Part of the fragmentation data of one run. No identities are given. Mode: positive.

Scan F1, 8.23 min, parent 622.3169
ProductMz,height
622.3163,100
620.3718,4
619.4548,4
619.3750,7
606.3138,4
604.3150,6
506.2297,4
505.2338,17
491.2884,9
490.2906,19
489.2826,36
487.2275,10
473.2610,5
472.2740,7
455.2538,4
438.1349,4
321.0557,5
306.1059,4
305.1019,6
289.0850,7
192.0686,3
179.0707,5

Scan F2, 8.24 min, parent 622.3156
ProductMz,height
622.3167,100
620.4525,4
619.4935,2
619.4280,4
619.3732,4
605.2909,3
604.3024,4
561.2877,5
506.2409,4
505.2399,7
491.2887,4
490.2896,10
489.2853,17
489.2335,3
487.2316,6
473.2699,4
472.2826,7
471.2805,3
321.0585,4
290.0793,3
192.0701,2
179.0624,3

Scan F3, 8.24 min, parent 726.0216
ProductMz,height
726.0217,100
724.4691,58
724.4026,33
723.5453,11
723.4814,14
723.3969,72
722.5239,11
718.0110,11
717.4974,18
679.4545,14
505.3493,13
447.2946,24
389.2568,14
273.1884,27
244.1683,20
233.1727,14
215.1437,21
175.1361,19
157.1030,11
117.0919,25
115.0759,16
81.0303,13

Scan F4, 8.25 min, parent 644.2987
ProductMz,height
644.2964,100
642.5696,5
642.4110,4
641.4247,12
640.9088,5
600.3119,5
514.2596,5
513.2506,5
512.2723,14
511.2730,28
511.2164,4
328.0960,7
327.0833,24
326.0712,5
311.2154,5
291.1922,8
245.1563,6
197.1346,5
185.1991,6
185.1427,5
179.0205,5
177.1357,5

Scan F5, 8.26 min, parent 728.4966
ProductMz,height
728.5000,100
726.5244,10
726.0177,15
725.5170,5
724.9673,4
717.4949,2
621.4248,2
600.4457,2
563.3797,3
505.3283,2
447.2897,3
414.2910,2
389.2578,2
302.2070,3
273.1863,2
244.1636,2
215.1436,3
186.1214,2
175.1338,3
157.1237,2
117.0911,6
115.0790,2

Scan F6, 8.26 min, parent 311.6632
ProductMz,height
311.6647,50
309.9047,48
306.1100,57
294.1335,35
279.9127,30
278.0853,36
254.1209,30
244.1195,100
228.1692,34
223.0948,31
208.0779,42
201.0635,44
198.0399,45
189.0497,62
171.0815,33
156.1343,29
154.1217,33
153.1626,48
101.0623,54
101.0047,60
81.0718,34
77.0064,29

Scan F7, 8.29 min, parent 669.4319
ProductMz,height
669.4329,100
667.6455,4
667.4595,20
666.9496,27
666.4573,10
612.3376,4
599.4385,5
417.2456,7
392.2497,4
379.2461,4
365.1318,10
358.2028,4
341.1854,4
325.1982,8
258.1661,5
203.1245,5
201.1637,6
200.1201,12
101.0625,6
95.0868,4
87.0443,25
81.0329,5

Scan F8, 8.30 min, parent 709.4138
ProductMz,height
709.4128,100
707.5015,4
707.4000,37
706.9973,2
706.9623,2
706.4444,3
654.3539,4
653.3480,6
651.3250,3
633.3309,2
579.2778,4
577.2607,2
549.2720,2
523.2109,2
365.1380,5
337.1081,6
233.1722,3
203.1221,2
175.1335,4
117.0916,6
115.0747,3
108.0860,3

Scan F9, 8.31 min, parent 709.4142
ProductMz,height
709.4135,100
707.4760,4
707.3988,36
707.2651,2
706.9803,2
706.4643,1
654.3602,3
653.3542,5
652.3400,2
651.3393,3
580.2811,2
579.2810,3
577.2625,2
505.2878,1
366.1382,1
365.1328,3
338.1127,1
337.1089,2
277.1393,1
175.1304,1
117.0907,1
87.0440,2

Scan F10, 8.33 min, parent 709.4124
ProductMz,height
709.4127,100
707.4754,2
707.3998,31
706.4950,2
654.3554,3
653.3441,4
652.3430,1
651.3484,2
607.3453,1
579.2770,2
577.2651,1
505.2695,1
495.2138,1
447.3119,1
365.1342,9
337.1111,1
233.1785,1
233.1241,1
203.1338,2
175.1353,1
117.0916,1
87.0422,3

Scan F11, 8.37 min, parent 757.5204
ProductMz,height
757.5199,100
755.5464,11
755.0421,13
747.0375,2
746.5295,2
737.5013,1
679.4574,1
621.4240,2
563.3680,1
505.3371,3
447.2933,2
389.2505,2
331.2289,2
302.2067,2
273.1881,3
244.1639,3
215.1463,3
186.1228,2
175.1327,3
157.1046,1
117.0914,4
99.0785,2

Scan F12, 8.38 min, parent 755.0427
ProductMz,height
755.0417,100
752.5526,8
747.0358,9
746.5335,17
737.5068,16
679.4582,18
621.4191,18
563.3759,18
505.3344,16
448.3010,8
447.2961,19
389.2548,17
371.2399,9
331.2286,9
302.2087,9
244.1695,8
233.1761,17
215.1441,8
186.1252,19
175.1319,24
157.1217,8
117.0896,44

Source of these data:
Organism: Homo sapiens
MS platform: maXis
Material: feces
Title: Danone fermentation study
Repository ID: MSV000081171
